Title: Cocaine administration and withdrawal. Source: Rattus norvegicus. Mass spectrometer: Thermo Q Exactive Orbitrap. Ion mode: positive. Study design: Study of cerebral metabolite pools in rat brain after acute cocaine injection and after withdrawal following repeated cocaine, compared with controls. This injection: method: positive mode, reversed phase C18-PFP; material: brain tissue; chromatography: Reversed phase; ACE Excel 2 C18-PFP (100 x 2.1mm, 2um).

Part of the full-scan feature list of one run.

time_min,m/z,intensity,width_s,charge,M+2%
3.25,710.4,3.1e4,4,-,-
3.25,940.4,3.0e4,2,-,-
3.26,892.3,5.6e4,3,1,-
3.26,664.9,4.3e4,2,-,-
3.26,758.2,3.8e4,4,-,-
3.26,893.0,3.5e4,2,-,-
3.26,729.7,3.2e4,8,-,-
3.26,669.0,3.0e4,2,-,-
3.26,904.8,4.3e4,3,-,-
3.26,727.0,4.3e4,2,1,-
3.26,714.3,3.9e4,2,-,-
3.26,316.2,3.2e4,2,-,-
3.26,672.4,3.1e4,3,1,-
3.27,315.2,6.8e4,2,-,-
3.27,162.0,6.6e4,20,-,-
3.27,994.3,6.2e4,3,1,29
3.27,550.3,4.2e4,4,-,-
3.27,790.9,3.8e4,3,-,-
3.27,867.6,3.5e4,3,1,-
3.27,723.1,3.3e4,4,-,-
3.27,664.3,3.1e4,4,-,-
3.27,752.7,3.0e4,4,-,-
3.28,795.3,3.2e4,3,-,-
3.28,688.7,3.2e4,3,-,-
3.29,546.8,3.9e4,3,-,-
3.29,194.1,8.8e4,3,-,-
3.29,860.7,5.5e4,4,1,-
3.29,902.4,5.4e4,3,1,-
3.29,177.1,4.9e4,8,-,-
3.29,193.3,3.3e4,3,-,-
3.29,247.2,3.1e4,3,-,-
3.29,602.3,3.1e4,2,-,-
3.30,192.1,6.9e4,2,-,-
3.30,291.2,3.1e4,3,-,-
3.30,125.1,3.0e4,44,-,-
3.31,248.0,7.4e4,2,-,-
3.31,764.4,4.6e4,4,-,-
3.31,213.1,4.4e4,7,-,-
3.31,759.6,3.9e4,6,-,-
3.31,730.9,3.6e4,2,-,-
3.31,798.7,5.3e4,2,-,-
3.31,759.0,4.0e4,6,-,-
3.31,144.2,3.1e4,20,-,-
3.32,638.6,6.1e4,3,1,-
3.32,303.3,4.5e4,2,-,-
3.33,218.2,7.5e4,2,-,-
3.33,798.2,7.0e4,3,-,-
3.34,462.4,4.8e4,2,-,-
3.34,918.1,3.6e4,6,-,-
3.34,632.5,3.4e4,2,-,-
3.34,463.4,3.3e4,2,-,-
3.34,648.4,3.0e4,3,-,-
3.34,95.9,1.0e5,4,-,-
3.34,214.0,7.9e4,4,-,-
3.34,913.9,3.9e4,2,-,-
3.34,727.6,3.1e4,5,-,-
3.35,794.5,7.4e4,5,-,-
3.35,173.1,5.5e4,31,-,-
3.35,753.5,5.0e4,5,-,-
3.35,231.1,4.3e4,3,-,-
3.35,278.1,4.2e4,3,-,-
3.36,150.3,1.4e5,3,-,-
3.36,782.4,8.6e4,2,-,-
3.36,818.3,4.3e4,2,1,-
3.36,813.9,3.6e4,6,-,-
3.36,179.5,3.5e4,3,-,-
3.36,280.2,3.3e4,3,-,-
3.36,197.1,9.8e4,5,-,-
3.36,924.2,4.7e4,3,-,-
3.36,594.2,3.4e4,3,1,-
3.36,350.1,3.2e4,3,-,-
3.37,707.4,8.2e4,3,-,-
3.37,702.6,6.5e4,3,1,-
3.37,265.2,5.3e4,3,-,-
3.37,876.3,4.6e4,4,-,-
3.37,205.2,4.4e4,3,-,-
3.37,683.6,4.2e4,4,-,-
3.38,645.2,7.2e4,2,1,-
3.38,707.9,6.2e4,3,-,-
3.38,753.0,4.8e4,4,-,-
3.38,838.8,4.0e4,3,-,-
3.38,343.1,3.9e4,2,-,-
3.38,317.2,3.3e4,3,-,-
3.38,795.0,5.6e4,6,-,-
3.38,859.7,5.4e4,3,-,-
3.38,839.5,4.5e4,4,-,-
3.38,175.0,4.2e4,13,-,-
3.38,378.1,4.1e4,2,-,-
3.38,841.5,3.0e4,6,-,-
3.39,896.1,6.9e4,3,-,-
3.39,948.4,5.5e4,2,1,-
3.39,860.3,5.1e4,3,-,-
3.39,315.7,3.7e4,2,-,-
3.39,914.3,3.6e4,3,-,-
3.39,841.1,3.4e4,3,-,-
3.40,95.5,6.2e4,4,-,-
3.40,777.6,3.7e4,3,-,-
3.40,176.1,3.1e4,26,-,-
3.41,760.0,1.4e5,2,-,-
3.41,760.7,1.2e5,3,-,-
3.41,828.1,3.6e4,4,-,-
3.41,881.8,3.3e4,3,-,-
3.41,866.4,3.1e4,4,-,-
3.41,546.4,3.0e4,3,-,-
3.41,847.2,3.5e4,3,1,-
3.41,292.2,3.3e4,3,-,-
3.41,894.4,3.3e4,4,-,-
3.41,757.6,3.0e4,4,-,-
3.42,184.1,8.6e4,3,-,-
3.42,244.1,6.5e4,2,-,-
3.42,791.2,3.2e4,4,1,-
3.43,831.2,6.1e4,3,-,-
3.43,355.2,5.1e4,3,-,-
3.44,264.0,1.1e5,3,1,-
3.44,372.3,6.7e4,2,-,-
3.44,377.2,5.6e4,3,-,-
3.44,923.2,5.3e4,3,-,-
3.44,982.9,3.7e4,2,-,-
3.45,952.7,4.5e4,3,-,-
3.45,933.1,3.9e4,5,-,-
3.45,99.2,3.6e4,11,-,-
3.46,258.2,3.8e4,5,-,-
3.46,208.2,5.5e4,3,-,-
3.47,976.8,4.6e4,2,-,-
3.47,689.9,3.5e4,4,-,-
3.47,985.0,3.4e4,3,-,-
3.47,837.2,3.0e4,4,-,-
3.48,326.9,6.6e4,2,-,-
3.48,870.7,5.5e4,3,-,-
3.48,289.1,4.7e4,6,-,-
3.48,741.7,3.9e4,2,-,-
3.48,130.2,1.0e5,2,-,-
3.48,352.2,9.8e4,2,1,-
3.48,882.3,4.8e4,4,-,-
3.48,829.7,4.1e4,4,-,-
3.48,950.9,3.8e4,3,-,-
3.48,823.0,3.5e4,4,-,-
3.49,166.2,1.1e5,3,-,-
3.49,445.9,1.0e5,3,-,-
3.49,446.9,7.3e4,4,-,-
3.49,448.1,6.9e4,3,-,-
3.49,598.9,6.5e4,2,-,-
3.49,298.0,6.0e4,4,-,-
3.49,951.6,5.8e4,3,-,-
3.49,310.0,5.7e4,2,-,-
3.49,375.9,4.8e4,3,-,-
3.49,711.8,4.4e4,2,-,-
3.49,827.2,4.3e4,2,-,-
3.49,816.8,4.1e4,3,-,-
3.49,956.7,3.3e4,2,-,-
3.49,814.4,3.2e4,2,-,-
3.49,935.5,3.1e4,5,-,-
3.49,428.3,3.1e4,2,-,-
3.50,604.8,1.0e5,2,-,-
3.50,657.8,9.9e4,2,-,-
3.50,605.7,8.1e4,3,-,-
3.50,424.2,8.0e4,2,-,-
3.50,423.2,8.0e4,3,-,-
3.50,241.1,7.7e4,2,-,-
3.50,103.2,7.6e4,114,-,-
3.50,449.9,7.4e4,3,1,-
3.50,580.1,7.3e4,2,1,-
3.50,633.1,7.1e4,2,-,-
3.50,884.8,6.8e4,2,-,-
3.50,331.0,6.8e4,3,-,-
3.50,313.0,6.7e4,2,-,-
3.50,270.1,6.1e4,3,-,-
3.50,315.0,5.8e4,5,-,-
3.50,736.2,5.7e4,4,-,-
3.50,726.4,5.5e4,3,1,-
3.50,316.0,5.0e4,4,-,-
3.50,271.2,4.7e4,2,-,-
3.50,332.2,4.3e4,2,-,-
3.50,758.4,4.2e4,7,-,-
3.50,242.0,4.1e4,2,-,-
3.50,755.9,4.1e4,2,-,-
3.50,917.4,4.0e4,2,-,-
3.50,417.2,3.9e4,2,-,-
3.50,314.1,3.8e4,4,-,-
3.50,256.1,3.8e4,4,-,-
3.50,311.1,3.7e4,3,-,-
3.50,240.1,3.7e4,3,-,-
3.50,347.2,3.7e4,4,-,-
3.50,735.3,3.3e4,4,-,-
3.50,670.7,3.2e4,4,1,-
3.50,396.3,3.1e4,2,-,-
3.50,983.4,3.1e4,6,-,-
3.51,448.9,1.4e5,3,-,-
3.51,360.1,1.2e5,2,-,-
3.51,632.5,1.2e5,2,-,-
3.51,202.2,1.1e5,3,-,-
3.51,255.1,8.7e4,2,-,-
3.51,133.2,8.7e4,3,-,-
3.51,415.2,6.9e4,2,-,-
3.51,579.1,6.8e4,2,-,-
3.51,445.2,6.8e4,3,-,-
3.51,759.2,6.7e4,2,-,-
3.51,425.2,5.9e4,3,-,-
3.51,436.8,5.8e4,2,-,-
3.51,657.0,5.8e4,4,-,-
